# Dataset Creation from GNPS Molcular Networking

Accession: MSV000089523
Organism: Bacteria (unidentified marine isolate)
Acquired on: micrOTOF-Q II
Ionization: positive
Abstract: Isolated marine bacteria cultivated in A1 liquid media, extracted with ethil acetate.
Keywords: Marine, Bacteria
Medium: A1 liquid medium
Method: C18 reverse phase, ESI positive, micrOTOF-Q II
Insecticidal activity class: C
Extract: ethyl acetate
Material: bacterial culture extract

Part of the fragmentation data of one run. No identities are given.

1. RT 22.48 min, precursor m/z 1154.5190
Mass & INTENSITY \\
155.0717 & 40 \\
327.1412 & 7 \\
345.1550 & 8 \\
539.2032 & 6 \\
625.2458 & 7 \\
711.2820 & 6 \\
729.2984 & 4 \\
797.3171 & 6 \\
883.3533 & 5 \\
1154.5216 & 100 \\

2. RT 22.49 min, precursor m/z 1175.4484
Mass & INTENSITY \\
522.3552 & 9 \\
544.3319 & 7 \\
555.1750 & 4 \\
641.2224 & 4 \\
727.2530 & 5 \\
745.2633 & 5 \\
813.2860 & 7 \\
814.2984 & 3 \\
899.3311 & 5 \\
1175.4490 & 100 \\

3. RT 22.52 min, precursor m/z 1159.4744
Mass & INTENSITY \\
155.0715 & 10 \\
539.2105 & 5 \\
625.2482 & 7 \\
643.2562 & 5 \\
711.2823 & 7 \\
797.3209 & 5 \\
883.3483 & 5 \\
1155.5251 & 15 \\
1156.5251 & 10 \\
1159.4772 & 100 \\

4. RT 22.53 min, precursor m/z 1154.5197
Mass & INTENSITY \\
155.0709 & 46 \\
156.0728 & 5 \\
327.1478 & 6 \\
345.1560 & 8 \\
453.1732 & 5 \\
539.2139 & 5 \\
625.2420 & 8 \\
711.2823 & 9 \\
797.3176 & 6 \\
1154.5208 & 100 \\

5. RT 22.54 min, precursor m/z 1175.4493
Mass & INTENSITY \\
485.2577 & 4 \\
522.3572 & 10 \\
544.3373 & 9 \\
545.3349 & 4 \\
641.2173 & 7 \\
727.2599 & 5 \\
745.2625 & 3 \\
813.2901 & 3 \\
831.3109 & 4 \\
1175.4507 & 100 \\

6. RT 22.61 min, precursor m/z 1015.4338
Mass & INTENSITY \\
367.1296 & 14 \\
395.1699 & 19 \\
454.1844 & 17 \\
481.2193 & 15 \\
544.3354 & 14 \\
567.2486 & 19 \\
653.2676 & 31 \\
739.3221 & 13 \\
740.2905 & 13 \\
1015.4373 & 100 \\

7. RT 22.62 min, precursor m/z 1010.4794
Mass & INTENSITY \\
345.1546 & 16 \\
395.1631 & 16 \\
431.1952 & 18 \\
539.2039 & 16 \\
544.3218 & 46 \\
545.3444 & 23 \\
557.2140 & 17 \\
567.2493 & 36 \\
625.2568 & 17 \\
1010.4798 & 100 \\

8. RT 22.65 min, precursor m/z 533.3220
Mass & INTENSITY \\
99.0514 & 9 \\
126.0969 & 5 \\
306.2764 & 4 \\
334.2721 & 100 \\
335.2804 & 17 \\
339.2899 & 4 \\
409.3032 & 21 \\
410.3056 & 7 \\
440.2861 & 5 \\
531.3661 & 10 \\

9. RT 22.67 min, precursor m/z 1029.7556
Mass & INTENSITY \\
485.2730 & 1 \\
522.3463 & 1 \\
544.3327 & 1 \\
545.3357 & 1 \\
1029.7582 & 100 \\

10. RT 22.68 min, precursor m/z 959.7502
Mass & INTENSITY \\
107.0846 & 26 \\
521.3738 & 19 \\
570.2997 & 22 \\
834.6805 & 100 \\
837.6326 & 21 \\
852.6884 & 25 \\
853.6862 & 19 \\
855.6624 & 26 \\
873.6446 & 25 \\
907.6954 & 19 \\

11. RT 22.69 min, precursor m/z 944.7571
Mass & INTENSITY \\
111.1129 & 100 \\
231.0417 & 61 \\
314.2841 & 59 \\
340.2998 & 71 \\
447.1793 & 71 \\
512.2740 & 62 \\
520.1962 & 67 \\
820.6705 & 76 \\
839.6989 & 85 \\
874.7538 & 62 \\

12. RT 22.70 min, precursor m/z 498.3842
Mass & INTENSITY \\
104.1141 & 30 \\
275.8989 & 25 \\
309.1424 & 28 \\
355.2578 & 41 \\
415.2854 & 30 \\
432.2945 & 100 \\
452.2348 & 35 \\
478.3273 & 28 \\
480.3595 & 42 \\
496.3477 & 86 \\

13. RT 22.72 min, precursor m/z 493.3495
Mass & INTENSITY \\
95.0790 & 35 \\
109.1005 & 47 \\
115.0765 & 30 \\
130.0431 & 100 \\
133.0796 & 38 \\
273.2339 & 42 \\
286.2258 & 31 \\
355.2954 & 40 \\
423.3383 & 30 \\
491.2671 & 50 \\

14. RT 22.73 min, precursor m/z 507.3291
Mass & INTENSITY \\
105.0719 & 17 \\
130.1487 & 9 \\
260.0953 & 14 \\
275.1943 & 9 \\
335.2273 & 9 \\
455.3071 & 15 \\
491.1738 & 10 \\
504.4000 & 10 \\
505.3616 & 13 \\
507.3253 & 100 \\

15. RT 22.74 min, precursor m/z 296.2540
Mass & INTENSITY \\
95.0849 & 17 \\
107.0851 & 18 \\
109.1082 & 15 \\
111.1112 & 31 \\
119.0899 & 21 \\
123.0698 & 30 \\
141.1294 & 12 \\
177.8892 & 14 \\
279.2295 & 100 \\
294.3027 & 12 \\

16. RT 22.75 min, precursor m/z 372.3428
Mass & INTENSITY \\
93.0681 & 9 \\
100.0723 & 10 \\
279.2280 & 11 \\
311.2930 & 79 \\
312.2922 & 21 \\
324.3201 & 25 \\
325.3269 & 80 \\
337.1753 & 12 \\
355.2488 & 19 \\
370.3823 & 100 \\

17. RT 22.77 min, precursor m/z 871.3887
Mass & INTENSITY \\
311.1408 & 43 \\
337.2540 & 100 \\
356.2568 & 52 \\
368.1295 & 37 \\
396.1534 & 59 \\
412.2872 & 51 \\
422.2582 & 52 \\
442.2415 & 38 \\
544.3180 & 51 \\
857.5888 & 54 \\

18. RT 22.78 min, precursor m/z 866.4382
Mass & INTENSITY \\
284.1043 & 65 \\
407.2744 & 100 \\
424.2442 & 61 \\
440.1400 & 57 \\
463.1914 & 62 \\
495.4604 & 66 \\
509.2740 & 59 \\
548.2675 & 58 \\
615.0329 & 58 \\
850.3783 & 59 \\

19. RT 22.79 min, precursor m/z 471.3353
Mass & INTENSITY \\
117.0873 & 71 \\
131.0653 & 78 \\
311.1598 & 86 \\
353.1129 & 64 \\
378.3009 & 62 \\
401.0681 & 52 \\
442.2581 & 72 \\
455.2981 & 71 \\
458.0862 & 51 \\
469.1423 & 100 \\

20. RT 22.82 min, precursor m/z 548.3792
Mass & INTENSITY \\
96.0397 & 24 \\
144.0661 & 9 \\
282.2065 & 25 \\
294.2078 & 40 \\
324.2162 & 27 \\
342.2250 & 100 \\
343.2362 & 15 \\
360.2328 & 12 \\
530.3702 & 52 \\
531.3729 & 19 \\

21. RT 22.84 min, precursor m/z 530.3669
Mass & INTENSITY \\
96.0414 & 29 \\
105.0674 & 42 \\
107.0786 & 32 \\
342.2227 & 28 \\
385.1339 & 45 \\
386.1231 & 24 \\
429.2521 & 24 \\
459.2997 & 21 \\
485.2440 & 100 \\
496.3206 & 21 \\

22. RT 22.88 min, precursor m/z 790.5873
Mass & INTENSITY \\
117.0863 & 6 \\
291.2086 & 9 \\
292.2202 & 8 \\
349.2388 & 9 \\
351.2571 & 7 \\
466.3343 & 6 \\
495.3126 & 11 \\
773.5610 & 13 \\
775.5142 & 5 \\
790.5900 & 100 \\

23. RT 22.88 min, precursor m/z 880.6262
Mass & INTENSITY \\
281.0979 & 9 \\
367.1383 & 14 \\
396.1106 & 4 \\
424.0932 & 5 \\
442.1193 & 100 \\
443.1178 & 27 \\
443.3031 & 5 \\
453.1720 & 7 \\
539.2128 & 8 \\
625.2314 & 6 \\

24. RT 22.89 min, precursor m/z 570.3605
Mass & INTENSITY \\
95.0492 & 5 \\
289.1040 & 5 \\
331.1001 & 5 \\
336.1234 & 7 \\
403.3775 & 5 \\
410.1520 & 6 \\
415.2523 & 8 \\
555.4252 & 10 \\
568.2807 & 11 \\
570.3588 & 100 \\

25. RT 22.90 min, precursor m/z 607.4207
Mass & INTENSITY \\
95.0817 & 12 \\
307.2611 & 100 \\
308.2645 & 27 \\
309.2682 & 6 \\
353.2388 & 7 \\
358.2124 & 7 \\
471.2977 & 16 \\
472.2932 & 15 \\
592.4303 & 7 \\
605.4191 & 6 \\

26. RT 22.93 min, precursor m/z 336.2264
Mass & INTENSITY \\
96.0800 & 28 \\
100.0730 & 42 \\
107.1112 & 34 \\
114.0887 & 100 \\
115.0887 & 28 \\
249.2632 & 36 \\
262.1802 & 30 \\
291.1584 & 26 \\
318.1570 & 30 \\
319.2864 & 35 \\

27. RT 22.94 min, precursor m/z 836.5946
Mass & INTENSITY \\
358.2051 & 82 \\
397.2591 & 13 \\
398.3252 & 16 \\
432.0805 & 13 \\
449.3003 & 18 \\
450.3098 & 20 \\
471.2962 & 100 \\
820.5493 & 51 \\
821.5806 & 21 \\
836.6031 & 79 \\

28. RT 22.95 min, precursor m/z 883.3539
Mass & INTENSITY \\
281.1002 & 29 \\
282.0944 & 28 \\
358.2072 & 71 \\
437.2854 & 92 \\
442.1206 & 32 \\
449.3038 & 24 \\
454.1606 & 26 \\
471.3029 & 100 \\
472.2877 & 25 \\
599.2188 & 43 \\

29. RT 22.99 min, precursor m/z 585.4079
Mass & INTENSITY \\
89.0659 & 7 \\
106.8622 & 7 \\
123.1156 & 7 \\
259.0830 & 8 \\
307.2638 & 100 \\
308.2700 & 33 \\
351.0788 & 6 \\
468.2968 & 7 \\
522.3306 & 7 \\
583.2851 & 11 \\

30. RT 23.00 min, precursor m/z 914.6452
Mass & INTENSITY \\
336.2343 & 12 \\
337.2287 & 31 \\
358.2102 & 64 \\
449.3160 & 28 \\
450.3183 & 47 \\
451.3166 & 17 \\
471.2915 & 100 \\
522.3510 & 27 \\
544.3322 & 38 \\
545.3281 & 18 \\

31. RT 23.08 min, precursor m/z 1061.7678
Mass & INTENSITY \\
104.1049 & 27 \\
485.2632 & 18 \\
504.3411 & 4 \\
522.3542 & 100 \\
523.3593 & 31 \\
524.3608 & 5 \\
544.3386 & 17 \\

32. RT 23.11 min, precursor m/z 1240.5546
Mass & INTENSITY \\
155.0708 & 45 \\
156.0742 & 4 \\
327.1455 & 21 \\
345.1569 & 19 \\
413.1836 & 5 \\
431.1959 & 7 \\
517.2259 & 6 \\
522.3538 & 8 \\
544.3328 & 4 \\
1240.5596 & 100 \\

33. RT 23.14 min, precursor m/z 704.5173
Mass & INTENSITY \\
117.0898 & 2 \\
133.0857 & 2 \\
273.2401 & 4 \\
309.1877 & 1 \\
353.2129 & 3 \\
643.4675 & 2 \\
687.4873 & 32 \\
688.4863 & 17 \\
689.4862 & 4 \\
704.5137 & 100 \\

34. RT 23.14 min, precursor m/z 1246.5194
Mass & INTENSITY \\
522.3552 & 5 \\
539.2081 & 6 \\
625.2495 & 6 \\
711.2863 & 6 \\
729.2887 & 7 \\
797.3204 & 6 \\
883.3583 & 6 \\
901.3631 & 5 \\
1243.5696 & 4 \\
1246.5195 & 100 \\

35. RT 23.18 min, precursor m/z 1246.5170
Mass & INTENSITY \\
539.2104 & 4 \\
625.2396 & 7 \\
643.2559 & 4 \\
711.2859 & 5 \\
729.2988 & 5 \\
797.3192 & 7 \\
883.3563 & 5 \\
901.3621 & 4 \\
969.3864 & 4 \\
1246.5188 & 100 \\

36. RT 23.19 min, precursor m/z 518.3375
Mass & INTENSITY \\
104.1039 & 11 \\
124.9960 & 4 \\
366.2765 & 5 \\
380.2946 & 16 \\
394.3108 & 16 \\
395.3164 & 8 \\
454.3269 & 8 \\
482.3613 & 13 \\
504.3433 & 4 \\
518.3391 & 100 \\

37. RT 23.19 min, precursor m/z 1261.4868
Mass & INTENSITY \\
104.1032 & 6 \\
485.2615 & 5 \\
522.3568 & 15 \\
523.3475 & 4 \\
544.3359 & 17 \\
555.1716 & 4 \\
641.2169 & 6 \\
745.2737 & 4 \\
813.2897 & 6 \\
1261.4828 & 100 \\

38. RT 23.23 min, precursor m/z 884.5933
Mass & INTENSITY \\
104.1129 & 38 \\
105.0441 & 31 \\
288.1969 & 33 \\
471.3295 & 32 \\
485.2441 & 30 \\
521.1389 & 37 \\
544.3328 & 100 \\
547.3358 & 34 \\
752.9995 & 34 \\
869.5850 & 40 \\

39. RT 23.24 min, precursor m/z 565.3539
Mass & INTENSITY \\
91.0426 & 12 \\
95.0792 & 10 \\
105.0694 & 100 \\
106.0731 & 18 \\
133.0834 & 6 \\
243.0903 & 6 \\
293.2108 & 8 \\
309.1870 & 12 \\
373.2196 & 10 \\
563.3707 & 19 \\

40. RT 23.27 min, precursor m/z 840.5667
Mass & INTENSITY \\
133.0848 & 10 \\
277.2131 & 15 \\
278.2105 & 9 \\
309.1947 & 10 \\
470.0845 & 8 \\
544.3449 & 28 \\
545.3342 & 12 \\
823.5245 & 9 \\
824.5463 & 27 \\
840.5611 & 100 \\

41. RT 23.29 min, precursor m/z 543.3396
Mass & INTENSITY \\
102.0850 & 15 \\
104.1033 & 32 \\
105.0694 & 100 \\
106.0697 & 20 \\
283.2625 & 14 \\
340.3195 & 30 \\
341.3205 & 27 \\
485.2627 & 44 \\
540.4213 & 84 \\
541.4312 & 47 \\

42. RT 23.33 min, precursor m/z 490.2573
Mass & INTENSITY \\
274.0824 & 40 \\
275.0981 & 7 \\
283.1768 & 2 \\
292.0974 & 16 \\
293.0914 & 5 \\
317.1193 & 3 \\
402.2076 & 8 \\
403.1966 & 2 \\
457.1949 & 2 \\
490.2602 & 100 \\

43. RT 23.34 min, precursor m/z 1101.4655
Mass & INTENSITY \\
367.1367 & 20 \\
453.1650 & 16 \\
539.2045 & 16 \\
567.2419 & 21 \\
653.2701 & 18 \\
671.3008 & 13 \\
739.3199 & 10 \\
825.3490 & 11 \\
997.4106 & 10 \\
1101.4775 & 100 \\

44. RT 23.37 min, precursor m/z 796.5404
Mass & INTENSITY \\
147.0811 & 2 \\
277.2153 & 5 \\
353.2201 & 2 \\
441.2638 & 2 \\
482.2455 & 2 \\
671.6063 & 2 \\
779.5126 & 10 \\
780.5141 & 12 \\
781.5181 & 2 \\
796.5396 & 100 \\

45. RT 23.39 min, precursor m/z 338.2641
Mass & INTENSITY \\
112.0915 & 6 \\
136.0753 & 5 \\
268.2001 & 5 \\
283.2093 & 5 \\
303.2336 & 10 \\
309.8935 & 5 \\
319.2213 & 7 \\
321.2584 & 5 \\
326.9721 & 7 \\
338.2617 & 100 \\

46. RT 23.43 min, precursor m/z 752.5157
Mass & INTENSITY \\
121.0602 & 2 \\
277.2198 & 3 \\
303.2301 & 1 \\
309.1918 & 1 \\
321.2485 & 1 \\
623.3587 & 1 \\
735.4889 & 21 \\
736.4891 & 8 \\
737.4983 & 2 \\
752.5151 & 100 \\

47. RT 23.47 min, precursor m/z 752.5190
Mass & INTENSITY \\
121.0617 & 3 \\
133.0870 & 1 \\
277.2161 & 4 \\
321.2384 & 1 \\
353.2280 & 1 \\
735.4881 & 18 \\
736.4954 & 9 \\
737.4944 & 2 \\
749.5402 & 1 \\
752.5145 & 100 \\

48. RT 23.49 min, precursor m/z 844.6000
Mass & INTENSITY \\
274.0848 & 16 \\
307.2586 & 100 \\
308.2606 & 28 \\
339.9679 & 16 \\
393.2688 & 19 \\
400.1584 & 18 \\
428.1524 & 16 \\
810.5602 & 32 \\
811.5672 & 31 \\
844.6048 & 88 \\

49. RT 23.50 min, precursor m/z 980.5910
Mass & INTENSITY \\
103.0635 & 23 \\
277.1612 & 30 \\
302.1156 & 23 \\
472.3325 & 24 \\
506.2695 & 30 \\
544.3465 & 26 \\
555.1431 & 25 \\
625.0660 & 24 \\
964.5628 & 32 \\
980.5801 & 100 \\

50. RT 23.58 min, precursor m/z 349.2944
Mass & INTENSITY \\
96.0481 & 51 \\
105.0432 & 49 \\
107.0981 & 74 \\
109.0957 & 100 \\
129.0545 & 59 \\
133.0820 & 95 \\
267.1052 & 52 \\
299.0779 & 68 \\
330.2829 & 50 \\
335.2699 & 52 \\

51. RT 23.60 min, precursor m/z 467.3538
Mass & INTENSITY \\
117.0929 & 18 \\
301.1680 & 17 \\
320.2909 & 18 \\
325.0927 & 15 \\
358.2079 & 100 \\
389.2290 & 15 \\
407.1642 & 18 \\
433.2803 & 20 \\
450.3122 & 16 \\
465.2985 & 35 \\

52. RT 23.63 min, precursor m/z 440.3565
Mass & INTENSITY \\
117.0855 & 4 \\
133.0831 & 26 \\
273.2387 & 8 \\
283.1756 & 51 \\
284.1742 & 6 \\
335.2753 & 4 \\
379.3087 & 6 \\
423.3321 & 100 \\
424.3353 & 22 \\

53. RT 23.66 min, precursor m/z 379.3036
Mass & INTENSITY \\
94.0732 & 50 \\
105.0293 & 44 \\
125.0928 & 100 \\
133.0759 & 55 \\
261.1552 & 52 \\
304.2010 & 50 \\
336.2182 & 71 \\
363.2114 & 63 \\
363.3183 & 61 \\
377.1852 & 53 \\

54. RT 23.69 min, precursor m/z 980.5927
Mass & INTENSITY \\
105.0671 & 78 \\
106.0763 & 19 \\
133.0800 & 9 \\
135.0905 & 8 \\
269.1581 & 15 \\
373.2183 & 13 \\
499.8680 & 6 \\
577.2994 & 8 \\
964.5841 & 8 \\
980.5997 & 100 \\

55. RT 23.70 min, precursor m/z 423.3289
Mass & INTENSITY \\
91.0485 & 100 \\
98.0556 & 64 \\
119.0447 & 65 \\
251.0912 & 70 \\
303.1500 & 61 \\
333.2565 & 65 \\
337.2541 & 74 \\
355.2598 & 64 \\
356.1320 & 74 \\
421.2806 & 62 \\

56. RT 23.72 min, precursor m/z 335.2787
Mass & INTENSITY \\
95.0818 & 74 \\
111.0767 & 62 \\
127.0482 & 71 \\
130.0596 & 54 \\
272.0930 & 54 \\
281.1157 & 57 \\
319.1050 & 83 \\
319.1956 & 72 \\
333.1613 & 55 \\
335.2755 & 100 \\

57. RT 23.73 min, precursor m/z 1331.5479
Mass & INTENSITY \\
155.0711 & 6 \\
625.2443 & 2 \\
711.2847 & 3 \\
797.3135 & 2 \\
815.3320 & 2 \\
883.3583 & 2 \\
1327.5928 & 3 \\
1328.5955 & 5 \\
1329.6069 & 2 \\
1331.5519 & 100 \\

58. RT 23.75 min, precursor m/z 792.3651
Mass & INTENSITY \\
327.1341 & 9 \\
345.1511 & 16 \\
413.1744 & 19 \\
431.1786 & 22 \\
432.1835 & 8 \\
517.2162 & 9 \\
518.2224 & 10 \\
603.2541 & 11 \\
775.3567 & 11 \\
792.3651 & 100 \\

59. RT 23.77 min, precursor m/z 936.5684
Mass & INTENSITY \\
105.0721 & 100 \\
267.1308 & 10 \\
356.2175 & 9 \\
514.0717 & 9 \\
516.1769 & 10 \\
532.2987 & 12 \\
582.4106 & 12 \\
646.8756 & 14 \\
728.4319 & 11 \\
921.5104 & 16 \\

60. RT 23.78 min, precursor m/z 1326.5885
Mass & INTENSITY \\
155.0691 & 86 \\
327.1447 & 51 \\
328.1474 & 11 \\
345.1560 & 31 \\
346.1504 & 17 \\
413.1759 & 21 \\
431.1926 & 22 \\
797.3043 & 9 \\
1055.4055 & 8 \\
1326.5966 & 100 \\

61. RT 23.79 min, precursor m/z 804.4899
Mass & INTENSITY \\
105.0700 & 59 \\
106.0685 & 7 \\
305.1817 & 7 \\
309.1926 & 7 \\
314.1902 & 6 \\
431.2345 & 7 \\
683.3945 & 8 \\
787.4592 & 12 \\
788.4705 & 30 \\
804.4875 & 100 \\

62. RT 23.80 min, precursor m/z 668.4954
Mass & INTENSITY \\
95.0812 & 5 \\
307.2612 & 100 \\
308.2640 & 15 \\
325.2773 & 5 \\
371.2245 & 34 \\
372.2318 & 4 \\
633.4542 & 50 \\
634.4577 & 22 \\
651.4670 & 5 \\
668.4949 & 35 \\

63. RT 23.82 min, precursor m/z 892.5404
Mass & INTENSITY \\
105.0653 & 100 \\
106.0721 & 67 \\
158.0654 & 22 \\
195.9753 & 23 \\
374.2024 & 29 \\
549.1115 & 25 \\
772.4344 & 21 \\
876.5130 & 61 \\
877.4843 & 64 \\
878.5110 & 21 \\

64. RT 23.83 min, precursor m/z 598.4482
Mass & INTENSITY \\
97.0590 & 15 \\
117.0935 & 12 \\
303.1743 & 11 \\
367.2627 & 16 \\
429.2258 & 16 \\
470.1006 & 11 \\
581.4263 & 62 \\
582.4295 & 36 \\
596.3444 & 12 \\
598.4424 & 100 \\

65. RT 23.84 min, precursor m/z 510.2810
Mass & INTENSITY \\
339.2843 & 3 \\
422.2350 & 16 \\
423.2409 & 3 \\
426.2326 & 16 \\
427.2367 & 5 \\
440.2362 & 4 \\
492.2729 & 3 \\
507.2989 & 3 \\
508.3001 & 5 \\
510.2824 & 100 \\

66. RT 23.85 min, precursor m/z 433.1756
Mass & INTENSITY \\
105.0633 & 30 \\
107.0792 & 30 \\
119.0819 & 39 \\
134.0544 & 35 \\
285.2074 & 23 \\
307.2604 & 76 \\
339.2582 & 27 \\
402.0802 & 29 \\
414.2919 & 100 \\
431.3139 & 30 \\

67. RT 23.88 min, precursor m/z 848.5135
Mass & INTENSITY \\
89.0530 & 8 \\
105.0682 & 100 \\
106.0691 & 18 \\
299.2557 & 8 \\
394.3198 & 10 \\
402.2275 & 8 \\
831.4927 & 11 \\
832.5021 & 25 \\
833.4491 & 11 \\
848.5031 & 37 \\

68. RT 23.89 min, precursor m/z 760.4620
Mass & INTENSITY \\
105.0705 & 34 \\
147.0798 & 9 \\
307.2700 & 7 \\
373.2147 & 15 \\
394.3213 & 5 \\
639.3470 & 6 \\
743.4297 & 51 \\
744.4455 & 22 \\
758.5556 & 8 \\
760.4623 & 100 \\

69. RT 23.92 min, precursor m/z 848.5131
Mass & INTENSITY \\
103.0543 & 8 \\
105.0678 & 100 \\
106.0742 & 22 \\
121.0633 & 8 \\
353.2183 & 9 \\
373.2062 & 10 \\
374.2184 & 7 \\
832.4872 & 35 \\
833.5089 & 15 \\
848.5123 & 42 \\

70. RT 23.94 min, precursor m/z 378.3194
Mass & INTENSITY \\
145.1254 & 100 \\
271.2036 & 16 \\
322.2310 & 14 \\
333.2752 & 15 \\
343.2417 & 30 \\
344.2494 & 15 \\
358.1110 & 15 \\
361.2849 & 21 \\
362.1555 & 14 \\
376.2457 & 17 \\

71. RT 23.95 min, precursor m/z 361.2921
Mass & INTENSITY \\
97.0925 & 7 \\
105.0311 & 100 \\
106.0320 & 8 \\
109.0931 & 7 \\
163.0668 & 6 \\
263.0780 & 7 \\
330.2120 & 7 \\
346.2833 & 7 \\
348.1044 & 8 \\
359.2171 & 7 \\

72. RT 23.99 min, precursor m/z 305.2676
Mass & INTENSITY \\
91.0499 & 7 \\
103.0513 & 23 \\
105.0691 & 100 \\
109.0960 & 4 \\
149.1342 & 5 \\
288.2488 & 4 \\
303.1721 & 4 \\

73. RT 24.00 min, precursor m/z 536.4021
Mass & INTENSITY \\
98.9812 & 4 \\
104.1102 & 5 \\
124.9990 & 18 \\
184.0732 & 5 \\
263.2317 & 5 \\
307.2631 & 100 \\
308.2648 & 20 \\
325.2734 & 7 \\
501.3759 & 8 \\
518.3633 & 7 \\

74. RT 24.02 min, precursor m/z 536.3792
Mass & INTENSITY \\
98.9810 & 7 \\
104.1063 & 8 \\
124.9989 & 36 \\
184.0750 & 13 \\
307.2623 & 100 \\
308.2664 & 21 \\
325.2719 & 9 \\
501.3813 & 5 \\
518.3561 & 11 \\

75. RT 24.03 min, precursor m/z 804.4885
Mass & INTENSITY \\
105.0690 & 100 \\
106.0705 & 30 \\
329.1842 & 8 \\
373.2119 & 14 \\
558.3549 & 17 \\
683.4050 & 10 \\
787.4575 & 31 \\
788.4646 & 45 \\
789.4657 & 10 \\
804.4856 & 90 \\

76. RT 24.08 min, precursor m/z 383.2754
Mass & INTENSITY \\
106.0758 & 43 \\
109.0646 & 56 \\
112.8886 & 47 \\
271.1636 & 100 \\
280.0885 & 61 \\
297.2220 & 56 \\
313.1633 & 44 \\
324.3066 & 43 \\
329.2419 & 51 \\
381.2502 & 67 \\

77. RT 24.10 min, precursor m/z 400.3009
Mass & INTENSITY \\
103.0493 & 6 \\
121.0642 & 6 \\
271.1550 & 100 \\
272.1646 & 12 \\
277.2133 & 8 \\
383.2839 & 9 \\
398.3439 & 6 \\

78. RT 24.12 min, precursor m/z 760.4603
Mass & INTENSITY \\
105.0681 & 76 \\
106.0709 & 6 \\
133.0806 & 5 \\
373.2094 & 9 \\
639.3697 & 11 \\
640.3761 & 7 \\
743.4328 & 42 \\
744.4336 & 21 \\
745.4451 & 5 \\
760.4641 & 100 \\

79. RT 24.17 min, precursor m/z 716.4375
Mass & INTENSITY \\
101.0579 & 20 \\
105.0703 & 63 \\
106.0755 & 9 \\
373.2188 & 10 \\
445.2437 & 5 \\
595.3462 & 28 \\
596.3543 & 8 \\
699.4185 & 54 \\
700.4128 & 28 \\
716.4399 & 100 \\

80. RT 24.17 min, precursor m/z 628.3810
Mass & INTENSITY \\
105.0682 & 100 \\
298.1542 & 18 \\
307.2624 & 45 \\
308.2634 & 62 \\
309.2738 & 29 \\
403.2238 & 25 \\
507.3018 & 96 \\
611.3609 & 100 \\
612.3575 & 59 \\
626.4220 & 44 \\

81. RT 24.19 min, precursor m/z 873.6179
Mass & INTENSITY \\
123.1526 & 53 \\
338.2416 & 50 \\
413.2949 & 73 \\
414.2946 & 100 \\
432.2910 & 48 \\
539.0059 & 50 \\
569.3687 & 50 \\
857.5938 & 86 \\
858.6029 & 81 \\
859.5587 & 84 \\

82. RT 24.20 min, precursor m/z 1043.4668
Mass & INTENSITY \\
367.1230 & 10 \\
395.1577 & 18 \\
413.1748 & 12 \\
453.1677 & 15 \\
481.1967 & 13 \\
558.3466 & 14 \\
567.2532 & 14 \\
653.2707 & 25 \\
767.3612 & 15 \\
1043.4683 & 100 \\

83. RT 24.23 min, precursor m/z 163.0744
Mass & INTENSITY \\
103.0528 & 37 \\
105.0711 & 100 \\
105.2408 & 12 \\

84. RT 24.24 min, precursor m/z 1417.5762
Mass & INTENSITY \\
155.0698 & 4 \\
327.1406 & 6 \\
328.1468 & 2 \\
345.1568 & 3 \\
797.3194 & 3 \\
883.3397 & 2 \\
1413.6252 & 4 \\
1414.6282 & 6 \\
1415.6339 & 3 \\
1417.5867 & 100 \\

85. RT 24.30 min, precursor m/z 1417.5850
Mass & INTENSITY \\
327.1491 & 4 \\
345.1582 & 3 \\
413.1768 & 4 \\
421.2314 & 3 \\
431.1905 & 3 \\
432.1809 & 4 \\
1413.6134 & 3 \\
1414.6296 & 8 \\
1415.6354 & 5 \\
1417.5856 & 100 \\

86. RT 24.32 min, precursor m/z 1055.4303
Mass & INTENSITY \\
367.1351 & 22 \\
421.2301 & 12 \\
453.1722 & 22 \\
539.2056 & 35 \\
625.2506 & 21 \\
626.2452 & 14 \\
711.2778 & 15 \\
797.3159 & 19 \\
969.3735 & 12 \\
1055.4320 & 100 \\

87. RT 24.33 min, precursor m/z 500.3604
Mass & INTENSITY \\
101.0657 & 83 \\
105.0615 & 54 \\
106.0807 & 39 \\
272.1765 & 34 \\
301.1290 & 35 \\
483.3272 & 36 \\
497.3383 & 100 \\
498.3619 & 63 \\
498.4999 & 35 \\
500.3651 & 68 \\

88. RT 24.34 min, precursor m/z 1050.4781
Mass & INTENSITY \\
155.0721 & 24 \\
270.0274 & 23 \\
281.1059 & 23 \\
355.1318 & 20 \\
368.1453 & 18 \\
437.2110 & 18 \\
453.1524 & 22 \\
556.7191 & 16 \\
625.2302 & 33 \\
1050.4767 & 100 \\

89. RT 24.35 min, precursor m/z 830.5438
Mass & INTENSITY \\
106.0675 & 50 \\
311.2879 & 46 \\
343.1265 & 50 \\
379.2959 & 50 \\
400.2197 & 53 \\
421.2214 & 76 \\
434.2986 & 100 \\
452.2735 & 52 \\
813.5031 & 64 \\
814.5314 & 85 \\

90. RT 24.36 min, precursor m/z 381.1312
Mass & INTENSITY \\
293.0942 & 9 \\
294.0993 & 62 \\
295.1032 & 9 \\
319.0975 & 24 \\
320.1051 & 31 \\
321.1139 & 30 \\
349.1082 & 48 \\
350.1106 & 9 \\
379.2322 & 8 \\
381.1324 & 100 \\

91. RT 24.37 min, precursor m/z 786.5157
Mass & INTENSITY \\
111.0381 & 12 \\
360.2849 & 9 \\
390.3467 & 11 \\
398.1284 & 11 \\
399.2421 & 13 \\
415.1735 & 15 \\
751.6290 & 13 \\
769.4986 & 39 \\
770.4891 & 52 \\
786.5112 & 100 \\

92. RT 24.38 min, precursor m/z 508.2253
Mass & INTENSITY \\
103.0524 & 11 \\
250.1166 & 8 \\
256.1043 & 12 \\
257.0939 & 18 \\
258.0973 & 7 \\
259.1254 & 100 \\
260.1291 & 16 \\
308.1881 & 6 \\
372.3404 & 8 \\
495.3071 & 6 \\

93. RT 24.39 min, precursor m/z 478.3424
Mass & INTENSITY \\
89.0540 & 52 \\
105.0680 & 54 \\
133.0933 & 100 \\
287.2528 & 52 \\
321.2297 & 69 \\
343.1366 & 38 \\
398.1194 & 37 \\
441.3196 & 79 \\
459.3417 & 38 \\
476.4046 & 52 \\

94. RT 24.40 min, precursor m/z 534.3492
Mass & INTENSITY \\
99.0403 & 21 \\
124.9969 & 10 \\
142.0661 & 9 \\
307.2596 & 100 \\
308.2705 & 18 \\
403.2256 & 13 \\
499.3196 & 11 \\
515.3683 & 12 \\
516.3446 & 30 \\
532.3503 & 10 \\

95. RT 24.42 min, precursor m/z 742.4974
Mass & INTENSITY \\
133.0926 & 8 \\
270.0232 & 6 \\
459.2625 & 7 \\
690.4789 & 6 \\
725.4583 & 43 \\
726.4656 & 22 \\
727.4658 & 9 \\
740.2518 & 10 \\
740.5876 & 7 \\
742.4955 & 100 \\

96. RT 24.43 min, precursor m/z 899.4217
Mass & INTENSITY \\
289.2069 & 93 \\
300.1370 & 72 \\
343.1309 & 100 \\
367.2892 & 92 \\
395.1962 & 72 \\
414.2141 & 95 \\
469.1294 & 68 \\
561.1335 & 68 \\
584.3479 & 68 \\
863.3452 & 73 \\

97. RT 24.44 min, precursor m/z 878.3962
Mass & INTENSITY \\
155.0712 & 44 \\
274.0995 & 41 \\
281.1076 & 44 \\
345.1483 & 64 \\
367.1373 & 100 \\
413.2507 & 44 \\
414.1862 & 82 \\
453.1855 & 48 \\
539.2104 & 63 \\
583.2695 & 89 \\

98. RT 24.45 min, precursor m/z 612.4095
Mass & INTENSITY \\
130.0319 & 62 \\
133.0846 & 62 \\
298.2776 & 48 \\
343.1186 & 100 \\
344.1225 & 58 \\
395.3661 & 69 \\
433.2723 & 58 \\
596.4576 & 48 \\
609.3557 & 51 \\
610.4436 & 72 \\

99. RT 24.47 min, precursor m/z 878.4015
Mass & INTENSITY \\
281.0892 & 99 \\
329.1488 & 54 \\
367.1237 & 73 \\
414.2037 & 60 \\
431.1950 & 44 \\
432.1758 & 46 \\
433.3004 & 57 \\
539.1969 & 53 \\
625.2464 & 100 \\
758.3105 & 57 \\

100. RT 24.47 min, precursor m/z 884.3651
Mass & INTENSITY \\
296.2111 & 64 \\
367.1258 & 64 \\
369.2480 & 90 \\
399.3475 & 58 \\
454.1719 & 100 \\
465.1656 & 64 \\
465.2866 & 74 \\
512.2958 & 71 \\
567.3933 & 68 \\
627.2418 & 73 \\
